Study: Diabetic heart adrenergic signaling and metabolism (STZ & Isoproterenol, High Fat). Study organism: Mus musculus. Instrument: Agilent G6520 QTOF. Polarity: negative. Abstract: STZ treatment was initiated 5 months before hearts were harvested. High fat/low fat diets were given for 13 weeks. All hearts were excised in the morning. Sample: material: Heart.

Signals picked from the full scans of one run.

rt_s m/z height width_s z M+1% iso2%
1303 289.910 9.4e2 12 - - -
1303 477.269 8.4e2 30 - - -
1303 247.045 7.0e2 13 - - -
1303 1010.004 5.7e2 25 - - -
1304 276.932 8.6e2 46 - - -
1305 299.820 7.7e2 25 - - -
1305 215.916 6.2e2 14 - - -
1306 335.900 1.3e3 15 - - -
1306 500.839 7.3e2 39 - - -
1306 432.262 5.8e2 12 - - -
1307 358.883 6.2e2 23 - - -
1308 1017.963 6.6e2 70 - - -
1308 473.280 5.8e2 20 - - -
1309 289.910 1.0e3 21 - - -
1309 136.892 7.2e2 44 - - -
1309 693.972 6.3e2 121 - - -
1309 578.807 5.7e2 6 - - -
1310 297.822 8.2e2 21 - - -
1310 462.269 7.3e2 54 - - -
1311 275.107 7.3e2 44 - - -
1312 447.274 9.3e2 27 - - -
1312 316.881 7.8e2 20 - - -
1313 474.842 1.1e3 53 - - -
1313 197.958 7.8e2 38 - - -
1314 157.014 8.6e2 6 - - -
1314 398.863 8.2e2 62 - - -
1316 967.005 5.8e2 63 - - -
1319 397.866 1.0e3 82 - - -
1320 247.049 6.5e2 38 - - -
1320 488.286 5.7e2 12 - - -
1321 290.907 8.7e2 40 - - -
1321 444.243 6.0e2 9 - - -
1323 318.886 8.5e2 56 - - -
1323 302.933 6.1e2 9 - - -
1324 268.902 1.1e3 18 - - -
1324 174.060 7.7e2 62 - - -
1324 432.262 5.8e2 38 - - -
1325 489.277 1.0e3 18 - - -
1325 449.296 9.4e2 6 - - -
1325 764.049 8.7e2 11 - - -
1325 120.038 8.6e2 39 - - -
1325 423.278 7.2e2 11 - - -
1327 503.276 7.7e2 13 - - -
1328 457.969 9.5e2 10 - - -
1328 449.950 6.2e2 5 - - -
1329 534.947 1.0e3 8 - - -
1329 176.909 8.6e2 8 - - -
1329 89.043 7.0e2 8 - - -
1329 488.282 6.3e2 9 - - -
1329 416.102 5.9e2 7 - - -
1329 877.949 5.6e2 28 - - -
1330 129.021 8.2e2 13 - - -
1331 411.081 9.3e2 11 - - -
1331 179.030 8.5e2 10 - - -
1331 458.968 7.3e2 10 - - -
1331 528.924 6.5e2 9 - - -
1332 449.291 8.7e2 54 - - -
1332 316.883 6.3e2 13 - - -
1332 199.044 6.2e2 6 - - -
1332 501.263 6.1e2 37 - - -
1333 380.902 7.4e2 9 - - -
1333 449.955 6.2e2 5 - - -
1333 270.898 6.1e2 15 - - -
1335 435.282 7.1e2 9 - - -
1335 299.817 6.7e2 8 - - -
1335 534.808 5.9e2 14 - - -
1335 500.837 5.8e2 13 - - -
1336 447.274 8.3e2 49 - - -
1336 439.876 6.8e2 24 - - -
1337 474.846 9.5e2 12 - - -
1337 711.939 7.4e2 57 - - -
1338 489.278 8.9e2 51 - - -
1338 318.889 8.0e2 13 - - -
1338 235.923 6.6e2 21 - - -
1339 299.822 7.0e2 21 - - -
1339 134.972 6.1e2 13 - - -
1340 313.908 9.3e2 27 - - -
1340 463.266 8.3e2 10 - - -
1341 268.900 8.9e2 20 - - -
1341 456.832 7.0e2 83 - - -
1341 434.295 6.8e2 35 - - -
1342 330.920 1.2e3 9 - - -
1342 176.913 7.4e2 4 - - -
1342 316.885 6.9e2 8 - - -
1343 290.907 1.1e3 27 - - -
1343 343.996 8.5e2 26 - - -
1343 152.986 8.5e2 7 - - -
1343 380.906 7.1e2 11 - - -
1344 188.939 7.5e2 12 - - -
1344 253.021 6.1e2 9 - - -
1344 435.277 6.1e2 8 - - -
1347 290.904 7.5e2 17 - - -
1347 254.959 6.1e2 22 - - -
1348 434.302 6.9e2 9 - - -
1349 365.889 7.6e2 32 - - -
1350 380.902 8.7e2 14 - - -
1350 299.819 6.3e2 47 - - -
1350 967.001 5.7e2 67 - - -
1351 412.827 7.0e2 62 - - -
1352 176.896 8.9e2 16 - - -
